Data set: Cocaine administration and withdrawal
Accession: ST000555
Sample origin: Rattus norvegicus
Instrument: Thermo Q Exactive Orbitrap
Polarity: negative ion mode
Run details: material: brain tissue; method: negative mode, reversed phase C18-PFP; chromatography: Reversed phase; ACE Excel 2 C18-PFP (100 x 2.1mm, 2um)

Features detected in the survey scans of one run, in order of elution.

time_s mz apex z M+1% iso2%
292 336.3 8.8e3 - - -
292 326.3 5.7e3 - - -
292 337.3 2.0e4 - - -
292 693.5 1.6e4 1 46 -
293 298.2 2.6e4 1 25 -
293 239.2 7.9e3 1 21 -
293 715.4 5.3e3 - - -
293 287.2 3.2e4 1 22 -
293 455.4 3.0e4 - - -
293 386.3 1.0e4 - - -
293 180.3 9.4e3 - - -
293 383.2 8.5e3 - - -
293 477.3 7.4e3 - - -
294 481.0 1.1e4 - - -
294 795.1 1.1e4 - - -
294 394.2 7.5e3 - - -
294 395.3 5.7e3 - - -
294 466.3 5.3e3 - - -
294 520.4 1.4e4 1 44 25
294 491.3 1.2e4 - - -
294 503.0 8.6e3 1 49 -
294 834.9 7.8e3 - - -
294 492.5 6.5e3 - - -
294 542.4 5.9e3 - - -
294 665.3 5.4e3 1 61 -
294 381.2 2.7e4 1 29 -
294 187.4 2.1e4 - - -
294 380.4 1.8e4 - - -
294 302.7 1.0e4 - - -
294 511.3 8.3e3 - - -
294 782.8 7.7e3 - - -
294 885.6 6.5e3 - - -
294 456.4 6.3e3 - - -
294 649.1 6.1e3 - - -
294 964.5 6.0e3 - - -
294 647.2 5.8e3 - - -
294 769.4 5.8e3 1 29 -
294 804.1 5.5e3 - - -
294 482.5 5.2e3 - - -
295 281.3 1.4e4 1 21 -
295 257.2 1.2e4 1 26 21
295 925.5 7.4e3 - - -
295 481.4 7.2e3 - - -
295 545.0 6.4e3 - - -
295 939.0 6.3e3 1 40 -
295 452.4 5.5e3 - - -
295 311.2 3.3e4 1 19 -
295 260.1 1.6e4 - - -
295 483.3 8.5e3 - - -
295 563.5 5.7e3 - - -
295 877.0 5.4e3 - - -
296 535.5 1.6e4 - - -
296 183.1 1.5e4 - - -
296 297.2 1.1e4 - - -
296 975.5 6.9e3 - - -
296 390.3 6.5e3 - - -
296 376.3 3.2e4 1 26 -
296 297.4 1.0e4 - - -
296 391.1 1.0e4 - - -
296 565.2 9.1e3 - - -
296 403.3 7.4e3 - - -
296 360.3 6.0e3 - - -
296 356.5 6.0e3 - - -
297 341.4 1.1e4 - - -
297 431.3 6.9e3 - - -
297 971.2 5.4e3 - - -
297 335.1 2.0e4 - - -
297 423.3 1.9e4 - - -
297 250.3 1.9e4 - - -
297 309.2 1.6e4 - - -
297 253.2 1.6e4 - - -
297 487.9 8.2e3 - - -
297 491.0 1.4e4 - - -
298 339.3 1.7e4 1 35 -
298 319.3 1.4e4 - - -
298 167.0 1.3e4 - - -
298 301.2 1.2e4 - - -
298 457.4 8.6e3 1 42 -
298 320.3 5.8e3 - - -
298 449.2 3.4e4 1 33 21
298 399.2 1.6e4 - - -
298 400.4 1.3e4 - - -
298 344.3 1.1e4 - - -
298 380.1 8.3e3 - - -
298 454.3 6.1e3 - - -
299 474.5 1.6e4 - - -
299 369.1 9.8e3 - - -
299 625.2 9.5e3 - - -
299 382.2 7.6e3 - - -
299 789.7 7.6e3 - - -
299 389.2 7.0e3 - - -
299 386.3 6.8e3 - - -
299 207.0 6.7e3 - - -
299 519.2 2.4e4 1 41 25
299 248.1 2.0e4 - - -
299 475.3 2.0e4 1 37 -
299 277.2 1.6e4 - - -
299 325.3 1.5e4 - - -
299 356.8 1.0e4 - - -
299 601.7 8.2e3 - - -
